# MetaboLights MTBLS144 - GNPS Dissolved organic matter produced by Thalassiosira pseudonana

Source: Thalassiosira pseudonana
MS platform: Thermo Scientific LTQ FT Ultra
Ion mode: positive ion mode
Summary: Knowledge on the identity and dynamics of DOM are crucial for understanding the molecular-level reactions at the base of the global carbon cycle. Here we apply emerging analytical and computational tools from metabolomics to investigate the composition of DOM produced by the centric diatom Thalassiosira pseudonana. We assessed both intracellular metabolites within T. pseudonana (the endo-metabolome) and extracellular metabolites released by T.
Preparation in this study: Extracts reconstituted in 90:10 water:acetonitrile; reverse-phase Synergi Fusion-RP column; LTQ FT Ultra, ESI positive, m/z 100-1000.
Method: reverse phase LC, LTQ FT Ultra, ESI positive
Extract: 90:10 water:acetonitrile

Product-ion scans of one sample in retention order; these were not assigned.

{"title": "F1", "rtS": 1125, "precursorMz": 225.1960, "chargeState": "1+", "Mz": [100.0842, 182.9299, 143.0876, 83.0812, 183.8604, 101.0694, 184.8048], "I": [999, 162, 126, 51, 48, 38, 15]}

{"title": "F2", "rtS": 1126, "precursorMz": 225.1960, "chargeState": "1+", "Mz": [100.1308, 182.9358, 143.1292, 183.8994, 83.0836, 101.0771], "I": [999, 173, 122, 56, 42, 31]}

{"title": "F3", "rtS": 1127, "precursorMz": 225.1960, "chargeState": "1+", "Mz": [100.1096, 182.9422, 143.1202, 183.8712, 83.1062, 101.0044], "I": [999, 168, 103, 57, 54, 15]}

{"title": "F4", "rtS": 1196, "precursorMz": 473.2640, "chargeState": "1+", "Mz": [414.1643, 409.0917, 431.6786, 405.3635, 426.0117, 384.9049, 285.1716, 410.2506, 390.2715, 411.1115, 215.1941, 454.8680, 439.0964, 208.0318, 404.6919, 140.1349, 444.8750, 432.7059], "I": [999, 540, 490, 391, 261, 217, 212, 206, 203, 195, 193, 173, 172, 158, 144, 138, 134, 133]}

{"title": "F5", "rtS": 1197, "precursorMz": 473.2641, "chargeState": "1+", "Mz": [431.9633, 427.1873, 326.9815, 426.1410, 405.2271, 447.2775, 399.1106, 391.0500, 437.2939, 289.0540, 414.3988, 450.9503, 329.9516, 397.2029, 365.9342, 238.2110, 340.2401, 295.0073], "I": [999, 490, 474, 400, 360, 263, 218, 190, 175, 162, 155, 155, 143, 139, 131, 110, 110, 108]}

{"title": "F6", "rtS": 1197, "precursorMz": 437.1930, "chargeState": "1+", "Mz": [303.0944, 391.0336, 304.2263, 392.0376, 401.0398, 228.9408, 377.2348, 395.9469, 251.0926, 273.1494, 390.1035, 407.2448, 285.1594, 309.8102, 291.0067, 393.1419, 249.2131, 289.0356], "I": [999, 273, 190, 81, 63, 59, 55, 49, 39, 34, 34, 33, 32, 29, 26, 20, 18, 16]}

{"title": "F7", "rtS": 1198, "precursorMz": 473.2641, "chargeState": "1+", "Mz": [426.9878, 431.1467, 393.0293, 344.0224, 428.2344, 414.1783, 416.8857, 419.1044, 431.6811, 328.8500, 428.8403, 404.6623, 291.1071, 328.0620, 426.1174, 321.0372, 277.0878, 416.3832], "I": [999, 532, 485, 449, 443, 371, 343, 286, 275, 271, 257, 248, 240, 228, 198, 191, 186, 184]}

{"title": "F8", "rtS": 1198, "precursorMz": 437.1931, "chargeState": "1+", "Mz": [303.0913, 390.8871, 304.0558, 391.9326, 401.2213, 229.1816, 377.3293, 251.1501, 338.1527, 308.9577, 393.0812, 408.1686, 395.8845, 389.9863, 402.2555, 320.2270, 404.9716, 409.0269], "I": [999, 195, 155, 110, 63, 56, 41, 38, 27, 26, 25, 24, 24, 23, 22, 22, 20, 20]}

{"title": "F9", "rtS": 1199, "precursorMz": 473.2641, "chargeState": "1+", "Mz": [399.1128, 347.2092, 432.1298, 427.0033, 405.0224, 431.4730, 318.9251, 372.8901, 414.1911, 429.4631, 435.1409, 409.2267, 419.3281, 444.9213, 413.3402, 325.0312, 365.0302, 360.1131], "I": [999, 932, 836, 723, 648, 644, 596, 563, 539, 535, 527, 512, 508, 443, 369, 306, 293, 256]}

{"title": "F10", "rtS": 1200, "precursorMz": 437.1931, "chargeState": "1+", "Mz": [303.1213, 390.9284, 304.0834, 392.0097, 401.0006, 251.0704, 395.8828, 377.1036, 408.6713, 248.9973, 407.1602, 229.1847, 159.0724, 394.7668, 238.9555, 291.9622, 285.1795, 169.1317], "I": [999, 262, 102, 66, 64, 58, 53, 40, 37, 33, 32, 30, 28, 26, 23, 23, 23, 23]}

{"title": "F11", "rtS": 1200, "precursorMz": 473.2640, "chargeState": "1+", "Mz": [426.8613, 430.9174, 414.7714, 427.7259, 324.9914, 432.4673, 426.2049, 363.0053, 444.5265, 305.2560, 381.7790, 454.1995, 438.9278, 390.3200, 398.6756, 440.1519, 230.1930, 294.2873], "I": [999, 733, 580, 539, 523, 425, 381, 258, 249, 217, 216, 215, 212, 197, 191, 174, 168, 165]}

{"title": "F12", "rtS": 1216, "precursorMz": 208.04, "Mz": [166.9104, 165.9897, 127.1029, 160.9688, 152.1902, 151.1890, 179.2052, 162.9827, 162.0372, 165.1890, 178.2187, 164.0732, 145.1868, 137.1587, 143.1872, 186.9929], "I": [999, 457, 384, 226, 68, 51, 45, 43, 30, 29, 27, 22, 22, 21, 16, 12]}
